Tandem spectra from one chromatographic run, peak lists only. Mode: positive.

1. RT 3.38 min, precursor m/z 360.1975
m/z 70.065 I 58
m/z 71.068 I 7
m/z 86.098 I 7
m/z 103.053 I 12
m/z 116.071 I 31
m/z 120.081 I 100
m/z 121.082 I 5
m/z 157.098 I 5
m/z 208.055 I 5
m/z 213.122 I 59
m/z 214.121 I 6
m/z 303.880 I 6

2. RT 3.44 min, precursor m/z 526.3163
m/z 129.107 I 15
m/z 187.107 I 100
m/z 188.107 I 25
m/z 466.131 I 16
m/z 523.274 I 16

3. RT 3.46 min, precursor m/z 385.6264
m/z 70.063 I 4
m/z 126.127 I 75
m/z 127.131 I 10
m/z 129.105 I 4
m/z 133.106 I 3
m/z 135.046 I 4
m/z 136.061 I 100
m/z 137.062 I 4
m/z 139.040 I 4
m/z 197.164 I 4
m/z 225.158 I 15
m/z 275.151 I 4
m/z 278.346 I 4
m/z 289.176 I 5
m/z 296.882 I 4
m/z 305.163 I 5
m/z 348.068 I 8
m/z 360.230 I 4

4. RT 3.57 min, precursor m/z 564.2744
m/z 129.104 I 15
m/z 181.061 I 23
m/z 217.081 I 71
m/z 226.154 I 34
m/z 237.123 I 27
m/z 245.076 I 70
m/z 246.081 I 11
m/z 265.119 I 28
m/z 300.118 I 11
m/z 328.115 I 29
m/z 346.123 I 31
m/z 355.198 I 14
m/z 423.223 I 13
m/z 491.178 I 15
m/z 509.186 I 18
m/z 520.278 I 100
m/z 521.280 I 39
m/z 555.261 I 16

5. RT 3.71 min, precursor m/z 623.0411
m/z 291.939 I 6
m/z 311.953 I 4
m/z 331.954 I 6
m/z 333.948 I 4
m/z 351.960 I 9
m/z 391.980 I 6
m/z 393.971 I 14
m/z 413.977 I 11
m/z 415.972 I 15
m/z 455.988 I 17
m/z 457.986 I 5
m/z 475.992 I 16
m/z 477.991 I 40
m/z 540.007 I 100
m/z 541.010 I 18
m/z 558.015 I 34

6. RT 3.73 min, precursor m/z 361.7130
m/z 84.082 I 25
m/z 84.958 I 7
m/z 86.097 I 53
m/z 87.054 I 11
m/z 120.080 I 28
m/z 128.106 I 10
m/z 129.102 I 78
m/z 130.107 I 16
m/z 173.128 I 100
m/z 174.133 I 14
m/z 184.109 I 7
m/z 209.092 I 34
m/z 226.118 I 24
m/z 244.130 I 48
m/z 255.117 I 6
m/z 279.172 I 15
m/z 304.169 I 13
m/z 339.913 I 6

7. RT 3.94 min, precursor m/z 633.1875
m/z 171.114 I 38
m/z 185.093 I 38
m/z 300.154 I 59
m/z 325.071 I 51
m/z 483.111 I 100
m/z 503.701 I 38
m/z 622.031 I 35

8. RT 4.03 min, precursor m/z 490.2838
m/z 72.080 I 9
m/z 84.080 I 12
m/z 86.096 I 14
m/z 118.087 I 15
m/z 120.079 I 9
m/z 129.102 I 25
m/z 159.112 I 13
m/z 173.128 I 100
m/z 201.125 I 9
m/z 205.120 I 53
m/z 206.119 I 8
m/z 226.123 I 8
m/z 244.131 I 10
m/z 261.165 I 8
m/z 338.707 I 9
m/z 374.188 I 11
m/z 374.224 I 9
m/z 462.231 I 8

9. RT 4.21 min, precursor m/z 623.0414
m/z 290.931 I 4
m/z 331.952 I 9
m/z 351.960 I 6
m/z 393.969 I 14
m/z 413.976 I 12
m/z 415.971 I 11
m/z 455.988 I 17
m/z 475.993 I 12
m/z 476.995 I 4
m/z 477.991 I 23
m/z 540.006 I 84
m/z 541.010 I 12
m/z 558.017 I 24
m/z 559.028 I 5
m/z 623.032 I 100

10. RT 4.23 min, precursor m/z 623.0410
m/z 125.991 I 5
m/z 289.943 I 5
m/z 331.954 I 8
m/z 333.951 I 7
m/z 351.960 I 5
m/z 352.947 I 5
m/z 353.953 I 5
m/z 391.973 I 5
m/z 393.969 I 10
m/z 413.973 I 8
m/z 415.974 I 8
m/z 455.988 I 17
m/z 475.992 I 18
m/z 477.989 I 35
m/z 478.989 I 5
m/z 540.006 I 100
m/z 541.007 I 9
m/z 558.014 I 30

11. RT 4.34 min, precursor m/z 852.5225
m/z 90.975 I 1
m/z 850.495 I 1
m/z 852.511 I 100

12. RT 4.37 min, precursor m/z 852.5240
m/z 852.414 I 1
m/z 852.509 I 100
m/z 852.691 I 1

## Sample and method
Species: Homo sapiens
MS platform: maXis
Preparation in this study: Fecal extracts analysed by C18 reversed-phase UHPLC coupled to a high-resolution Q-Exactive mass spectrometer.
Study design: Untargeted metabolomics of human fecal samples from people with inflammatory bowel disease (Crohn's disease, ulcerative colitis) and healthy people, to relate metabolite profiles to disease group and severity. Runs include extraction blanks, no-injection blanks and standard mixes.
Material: feces
Clinical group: ulcerative colitis
Data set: IBD Severity Part 2 Human Samples
